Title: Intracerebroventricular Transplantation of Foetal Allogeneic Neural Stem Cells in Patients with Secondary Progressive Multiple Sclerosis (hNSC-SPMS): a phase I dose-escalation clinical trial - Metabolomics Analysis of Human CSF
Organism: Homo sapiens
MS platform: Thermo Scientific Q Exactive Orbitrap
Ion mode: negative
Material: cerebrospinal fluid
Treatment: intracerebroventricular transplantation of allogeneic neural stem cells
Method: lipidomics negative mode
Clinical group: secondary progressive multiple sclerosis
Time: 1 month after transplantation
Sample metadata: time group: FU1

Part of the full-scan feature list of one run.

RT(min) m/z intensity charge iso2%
4.37 511.2342 5.7e4 - -
4.37 500.0908 3.0e4 - -
4.37 365.2660 1.9e4 - -
4.37 524.1124 1.9e4 1 -
4.38 305.1978 7.3e4 - -
4.38 155.9102 4.1e4 - -
4.38 453.2056 3.2e4 - -
4.38 206.9742 3.2e4 - -
4.38 210.0663 9.8e3 - -
4.38 720.1503 8.5e3 - -
4.38 288.0311 6.0e4 - -
4.38 413.1552 5.9e4 - -
4.38 509.3623 5.2e4 - -
4.38 501.2056 3.9e4 - -
4.38 443.2427 2.5e4 - -
4.38 647.1304 1.5e4 - -
4.38 1028.8987 1.2e4 - -
4.38 250.0480 1.0e4 - -
4.38 473.2185 9.8e3 - -
4.38 339.3272 9.0e3 - -
4.38 215.0926 8.7e3 - -
4.38 214.1084 8.4e3 - -
4.38 773.6345 7.8e3 - -
4.38 171.0142 7.4e3 - -
4.39 417.1926 3.9e4 - -
4.39 235.9738 2.4e4 - -
4.39 397.2449 1.0e4 - -
4.39 165.9391 1.0e4 - -
4.39 217.0755 9.5e3 - -
4.39 221.0489 9.4e3 - -
4.39 243.1603 9.2e3 - -
4.39 418.3264 9.2e3 - -
4.39 574.1102 8.8e3 - -
4.40 499.0905 7.3e4 - -
4.40 512.2375 2.1e4 - -
4.40 311.2959 1.8e4 - -
4.40 403.0006 1.3e4 - -
4.40 391.3061 1.2e4 - -
4.40 159.9046 1.0e4 - -
4.40 283.2285 9.6e3 - -
4.40 225.1495 8.1e3 - -
4.40 267.2333 8.0e3 - -
4.40 187.1334 1.0e4 - -
4.40 391.1922 8.1e3 - -
4.41 277.1846 1.1e5 - -
4.41 301.1449 6.5e4 - -
4.41 297.1533 4.6e4 - -
4.41 139.0060 4.4e4 - -
4.41 211.9529 2.5e4 - -
4.41 152.9357 1.4e4 - -
4.41 582.1054 8.5e3 - -
4.41 585.2861 8.3e3 - -
4.41 253.0756 8.0e3 - -
4.41 284.1621 7.9e3 - -
4.42 227.1077 4.3e4 - -
4.42 326.1882 2.1e4 - -
4.42 288.9960 1.8e4 - -
4.42 137.0266 1.7e4 - -
4.42 501.0877 1.5e4 - -
4.42 1027.8961 1.2e4 - -
4.42 695.3002 1.1e4 - -
4.42 222.6784 9.2e3 - -
4.43 184.9267 6.1e4 - -
4.43 232.9752 1.3e4 - -
4.43 197.1543 8.0e3 - -
4.43 231.1431 7.2e3 - -
4.44 454.2090 1.1e4 - -
4.44 243.8995 1.1e4 - -
4.44 403.1767 9.2e3 - -
4.44 277.0673 9.1e3 - -
4.45 573.1096 2.1e4 - -
4.45 376.1856 1.7e4 - -
4.45 181.0534 1.6e4 - -
4.45 255.8225 1.5e4 - -
4.45 171.0657 1.0e4 - -
4.46 302.1482 1.5e4 - -
4.46 195.9327 9.7e3 - -
4.46 195.0771 9.4e3 - -
4.46 146.0238 8.7e3 - -
4.46 215.0512 8.5e3 - -
4.46 186.9241 8.1e3 - -
4.46 526.2533 5.6e4 - -
4.46 478.2533 5.4e4 - -
4.46 157.9074 3.7e4 - -
4.46 202.0290 2.2e4 - -
4.46 353.2006 9.4e3 - -
4.46 418.3264 8.9e3 - -
4.46 279.1638 8.7e3 - -
4.46 228.1110 8.7e3 - -
4.47 239.1588 1.2e4 - -
4.47 554.3469 1.2e4 - -
4.47 158.1259 7.6e3 - -
4.48 701.3341 1.9e4 - -
4.48 423.1932 1.2e4 - -
4.48 298.1566 7.4e3 - -
4.49 489.2497 1.9e4 - -
4.49 680.5507 9.0e3 - -
4.49 250.1563 8.9e3 - -
4.49 367.3586 8.6e3 - -
4.49 156.0172 8.3e3 - -
